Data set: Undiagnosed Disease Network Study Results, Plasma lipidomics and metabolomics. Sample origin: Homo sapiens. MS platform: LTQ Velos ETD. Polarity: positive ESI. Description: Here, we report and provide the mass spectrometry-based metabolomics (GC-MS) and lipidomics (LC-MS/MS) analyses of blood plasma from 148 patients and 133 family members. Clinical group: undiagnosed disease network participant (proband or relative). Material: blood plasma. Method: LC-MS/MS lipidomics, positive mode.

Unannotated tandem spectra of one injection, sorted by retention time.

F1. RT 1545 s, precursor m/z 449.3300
121.990 | 322
144.107 | 275
149.023 | 999
150.026 | 857
151.028 | 350
223.987 | 329
231.983 | 508
232.985 | 633
250.993 | 315
259.068 | 313
289.048 | 962
293.004 | 492
307.056 | 779
392.808 | 280
414.477 | 297

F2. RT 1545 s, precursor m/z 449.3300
85.045 | 532
86.057 | 166
87.043 | 65
141.098 | 999
142.147 | 808
143.095 | 222
150.040 | 66
289.083 | 440
290.109 | 923
291.229 | 701
293.035 | 80
307.297 | 102
308.181 | 306
309.235 | 412
321.196 | 62
364.286 | 67
365.347 | 63
367.312 | 59
389.208 | 249
390.101 | 125
391.090 | 118
392.281 | 89
393.130 | 141
394.202 | 83
430.405 | 153
431.337 | 375
432.441 | 71
441.421 | 63

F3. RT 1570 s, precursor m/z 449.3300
85.042 | 300
100.047 | 91
137.078 | 52
141.121 | 907
142.148 | 707
143.170 | 180
149.126 | 87
263.139 | 49
289.185 | 412
290.123 | 967
291.128 | 999
291.879 | 89
307.241 | 112
308.262 | 204
309.259 | 229
334.316 | 62
337.357 | 53
361.034 | 102
389.221 | 309
391.009 | 178
391.951 | 68
393.162 | 267
393.997 | 89
405.450 | 80
413.287 | 110
431.145 | 464
432.075 | 132
433.285 | 82

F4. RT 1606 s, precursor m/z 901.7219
599.545 | 43
619.545 | 49
620.900 | 21
621.554 | 559
622.475 | 62
623.486 | 49
901.731 | 999

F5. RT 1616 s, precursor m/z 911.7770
127.030 | 814
322.930 | 810
342.144 | 999
870.593 | 969

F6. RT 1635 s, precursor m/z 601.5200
135.127 | 140
147.122 | 86
149.123 | 174
161.140 | 98
163.150 | 145
175.167 | 127
189.194 | 89
245.229 | 283
247.254 | 149
263.251 | 628
264.247 | 161
265.261 | 605
301.277 | 87
317.282 | 103
318.311 | 113
319.301 | 999
320.273 | 314
321.297 | 224
337.321 | 217
338.285 | 90
339.313 | 362
509.475 | 149
526.478 | 190
527.498 | 389
544.514 | 234
545.510 | 362
582.505 | 117
583.518 | 111

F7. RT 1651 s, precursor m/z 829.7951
95.085 | 67
109.101 | 41
123.117 | 46
135.116 | 21
221.762 | 20
225.221 | 111
272.295 | 83
523.471 | 473
570.546 | 999

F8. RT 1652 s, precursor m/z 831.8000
523.508 | 127
524.470 | 334
525.427 | 343
570.494 | 281
571.574 | 906
572.504 | 999
575.573 | 64
603.458 | 24
813.706 | 29
814.749 | 124

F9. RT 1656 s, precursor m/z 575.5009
121.160 | 37
123.104 | 33
135.098 | 61
137.104 | 38
149.126 | 63
161.144 | 23
163.133 | 60
175.148 | 37
177.127 | 40
189.160 | 26
219.204 | 36
237.214 | 136
239.238 | 122
245.222 | 93
247.238 | 38
263.227 | 245
265.237 | 168
301.229 | 29
311.292 | 43
313.265 | 174
319.242 | 343
321.334 | 30
335.243 | 26
339.289 | 81
483.451 | 25
501.489 | 104
519.502 | 34
575.508 | 999

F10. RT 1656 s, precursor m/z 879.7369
575.472 | 77
577.528 | 93
578.522 | 40
579.547 | 35
580.549 | 28
597.511 | 890
598.593 | 62
599.500 | 637
600.483 | 36
601.517 | 94
603.549 | 32
604.565 | 34
605.559 | 35
623.515 | 999
624.521 | 61
625.520 | 108
861.765 | 38

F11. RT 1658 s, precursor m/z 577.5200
121.093 | 57
123.088 | 78
135.096 | 148
137.119 | 98
149.150 | 113
151.146 | 98
163.162 | 79
165.183 | 90
177.168 | 62
237.219 | 54
238.292 | 45
239.218 | 569
240.247 | 65
245.206 | 61
246.248 | 63
247.263 | 244
263.246 | 172
264.283 | 172
265.262 | 999
266.199 | 63
313.289 | 316
314.276 | 107
319.298 | 232
320.297 | 268
321.285 | 210
502.532 | 101
503.592 | 139
521.628 | 41

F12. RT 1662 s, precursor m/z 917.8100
309.378 | 168
310.294 | 124
577.831 | 58
585.569 | 82
591.626 | 80
601.694 | 96
603.663 | 66
611.640 | 185
612.686 | 79
613.625 | 977
614.698 | 91
615.576 | 59
619.718 | 61
621.634 | 150
625.637 | 134
633.563 | 103
634.856 | 148
635.551 | 832
636.385 | 103
637.720 | 207
639.689 | 96
647.580 | 999
648.599 | 127
649.565 | 156
661.637 | 223
857.680 | 94
899.962 | 376
900.907 | 299
